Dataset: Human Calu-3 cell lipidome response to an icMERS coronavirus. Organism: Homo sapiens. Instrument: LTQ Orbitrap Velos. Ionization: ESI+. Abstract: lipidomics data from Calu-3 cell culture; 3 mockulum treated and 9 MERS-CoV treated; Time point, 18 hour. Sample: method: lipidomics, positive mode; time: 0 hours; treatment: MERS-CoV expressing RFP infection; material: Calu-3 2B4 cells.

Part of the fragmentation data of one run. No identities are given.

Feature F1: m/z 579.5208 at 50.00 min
561.5843 10;
505.5359 10;
504.5970 31;
323.3496 9;
322.2953 47;
321.3116 34;
267.2986 21;
266.2281 96;
265.2288 100;
248.2481 21;
247.2421 20;
240.2034 44;
239.1949 59;
238.1900 9;
237.2593 8;
165.1495 8;
163.0756 10;
151.0741 12;
149.0534 10;
137.0321 10;
135.0369 14;
123.0532 12

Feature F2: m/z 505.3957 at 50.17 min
441.9134 79;
392.1257 79;
257.7144 77;
226.8629 78;
131.9403 80;
118.9453 79;
97.9455 100

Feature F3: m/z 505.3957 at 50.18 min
497.1745 15;
489.1586 10;
488.3828 16;
487.4828 100;
486.5117 8;
471.5213 4;
469.3873 7;
463.4227 6;
459.4778 12;
448.3081 4;
447.3946 17;
446.4645 4;
445.3383 5;
429.3494 3;
417.2124 6;
379.2296 3;
373.2696 3;
363.4200 3;
335.2920 5;
299.1546 3;
282.9962 8;
281.1654 5

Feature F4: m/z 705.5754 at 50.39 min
186.0772 11;
185.0764 26;
184.0728 100

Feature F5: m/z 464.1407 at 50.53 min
431.0852 9;
361.0246 42;
360.0291 5;
359.0289 8;
343.0142 100;
342.0159 16;
341.0163 18;
326.9824 8;
225.0528 4;
151.0410 8;
150.0428 3;
149.0617 5;
149.0443 22;
147.0650 11

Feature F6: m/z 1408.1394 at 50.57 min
888.5695 22;
887.6522 69;
886.7415 47;
718.6444 4;
705.5457 22;
704.6194 100;
703.7549 82;
686.6438 3

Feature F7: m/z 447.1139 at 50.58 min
361.0251 47;
360.0285 6;
359.0279 8;
343.0143 100;
342.0169 16;
341.0166 18;
326.9829 8;
225.0431 3;
223.0625 3;
151.0410 7;
149.0618 5;
149.0443 22;
149.0229 5;
147.0653 14

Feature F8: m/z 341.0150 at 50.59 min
341.0168 100;
326.9645 1;
324.9858 19;
95.0848 1

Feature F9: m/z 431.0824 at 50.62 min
361.0034 10;
343.0472 100;
342.0793 19;
341.0664 18

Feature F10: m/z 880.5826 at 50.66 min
863.9727 13;
862.8333 23;
848.8082 4;
822.6708 14;
821.6461 100;
820.0599 5;
806.4559 6;
794.6948 17;
793.7187 32;
718.6573 30;
703.6913 6;
700.7941 8;
697.8199 11;
629.8017 6;
588.5807 5;
577.4114 6;
556.6931 75;
537.2708 5;
526.3274 5;
525.3842 5;
366.3829 5;
183.9602 42

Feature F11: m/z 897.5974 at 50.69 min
880.6896 6;
879.5908 26;
865.1803 8;
862.0013 9;
839.6323 8;
838.6243 9;
829.5434 5;
822.9124 5;
811.0346 13;
788.6718 6;
785.4608 6;
765.6177 5;
743.6163 6;
713.4944 8;
712.8075 32;
703.6415 100;
697.8210 5;
638.7910 8;
637.7300 21;
615.6716 6;
521.5081 5;
422.3975 6

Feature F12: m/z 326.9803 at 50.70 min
326.9830 100;
310.9621 1

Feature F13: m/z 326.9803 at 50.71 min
310.3110 11;
309.2721 26;
308.3459 6;
299.0665 5;
291.3493 6;
285.3031 4;
266.9646 31;
250.9234 100;
177.1062 8;
174.9394 11;
133.0933 11

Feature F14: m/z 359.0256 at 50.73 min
343.1082 11;
342.3026 18;
341.1454 100;
327.2574 14;
323.2707 13;
313.2108 30;
301.2165 15;
299.3142 27;
285.2031 23;
284.3460 12;
270.1939 16;
268.9477 22;
267.2274 11;
263.3051 12;
261.1346 16;
260.2671 11;
255.1815 12;
231.1955 10;
203.2194 12;
183.0422 15;
177.1076 12;
135.1789 14

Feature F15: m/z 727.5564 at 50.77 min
727.5594 24;
668.4867 100;
667.4822 16;
544.4948 70;
543.4916 23;
542.4885 10;
146.9813 8

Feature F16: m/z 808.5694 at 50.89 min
790.6579 3;
749.5438 8;
748.5993 4;
726.6293 23;
623.5555 6;
186.0045 6;
184.9779 24;
183.9840 100

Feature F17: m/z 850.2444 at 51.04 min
839.0912 3;
829.5323 4;
776.5695 3;
651.5287 14;
429.0865 12;
380.3663 3;
371.1019 6;
359.0269 18;
355.0683 100;
341.0161 38;
299.0601 18;
285.0085 19;
281.0499 31;
269.7552 3;
266.9982 20;
225.0429 6;
223.0628 17;
207.0316 5;
184.0705 4;
149.0443 9;
147.0642 6;
102.0544 4

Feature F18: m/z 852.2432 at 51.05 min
817.1138 100;
815.6602 8;
653.6818 4;
579.0980 8;
578.0644 4;
521.2005 4;
505.1569 13;
504.2007 4;
503.1947 5;
447.1462 13;
446.2432 6;
445.2416 11;
431.1115 9;
430.1048 5;
429.0800 10;
373.0734 9;
372.1699 5;
371.0725 11;
357.0615 24;
356.0552 18;
355.0696 33;
280.9915 9

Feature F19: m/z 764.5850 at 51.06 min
666.4581 12;
623.5048 8;
579.5226 11;
184.0726 100

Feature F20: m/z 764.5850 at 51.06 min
706.5726 100;
666.5574 4;
623.5433 13;
579.5897 26;
578.5910 6;
577.5857 5;
183.9823 4

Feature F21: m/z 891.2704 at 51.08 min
873.6340 38;
872.6951 23;
832.1871 26;
830.7867 11;
804.9155 21;
804.0095 10;
803.1235 25;
772.6983 11;
729.5578 44;
728.5475 100;
708.5599 45;
707.6176 87;
706.5759 22;
705.6543 12;
702.7045 10;
690.5189 13;
669.1342 24;
631.5345 10;
630.5912 12;
606.1580 11;
604.7552 11;
480.4322 10

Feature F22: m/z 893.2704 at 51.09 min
875.6911 46;
874.9552 31;
874.3403 17;
832.6383 28;
820.2034 14;
811.8146 62;
810.6238 28;
795.6386 13;
794.6100 14;
772.6088 18;
745.2057 14;
729.7006 100;
728.6570 26;
707.8412 17;
706.6590 35;
691.7282 18;
651.5998 22;
633.6151 20;
611.7238 22;
563.4423 19;
517.5149 18;
345.1268 13

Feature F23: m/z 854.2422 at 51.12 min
819.1032 100;
817.0886 4;
581.2446 5;
579.1541 5;
507.1494 7;
506.1895 5;
505.1580 6;
449.2252 5;
447.1823 10;
431.1094 7;
374.1365 5;
373.2072 8;
372.1284 4;
371.1635 4;
359.1059 7;
358.0818 9;
357.0870 24;
356.0860 15;
355.0568 12;
343.1375 4;
283.0794 4;
281.0703 5

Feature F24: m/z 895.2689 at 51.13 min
887.7027 19;
880.1318 15;
878.9844 42;
877.4647 23;
836.8141 11;
834.5909 14;
817.8659 11;
794.5953 28;
793.4944 31;
748.2628 14;
747.1736 10;
738.7837 15;
729.5294 14;
727.4791 16;
710.7130 12;
653.6198 12;
652.6753 20;
635.5873 25;
613.6388 100;
612.5991 10;
323.1558 9;
283.1409 27

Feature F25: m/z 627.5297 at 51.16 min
520.1542 3;
446.1291 14;
445.1122 5;
372.1017 25;
371.0912 17;
356.0500 5;
355.0537 4;
341.3105 100;
269.1878 6

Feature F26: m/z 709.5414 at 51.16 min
187.0803 3;
186.0771 27;
185.0763 35;
184.0727 100;
124.9994 7

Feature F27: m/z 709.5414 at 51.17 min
185.9703 24;
184.9743 34;
183.9705 100

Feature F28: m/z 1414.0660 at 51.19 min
1354.0637 3;
890.6389 8;
889.6615 5;
722.6107 4;
721.6220 16;
720.6462 13;
708.5323 23;
707.5865 100;
706.7102 92

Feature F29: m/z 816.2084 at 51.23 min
733.4487 4;
718.4687 7;
666.1006 4;
646.9224 5;
633.4843 12;
464.9733 5;
424.1471 4;
384.9405 4;
364.2737 4;
338.9664 5;
185.0767 5;
184.0726 100;
146.9810 14;
104.0895 4

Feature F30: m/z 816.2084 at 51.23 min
799.6458 18;
798.6625 8;
797.9261 8;
757.5931 100;
756.3143 10;
718.5651 33;
675.7893 5;
633.6314 10;
631.6787 26;
630.6193 4;
629.6243 10;
605.6821 8;
603.7832 4;
522.4957 13;
518.5219 4;
356.1344 4;
185.0425 4;
184.0906 25
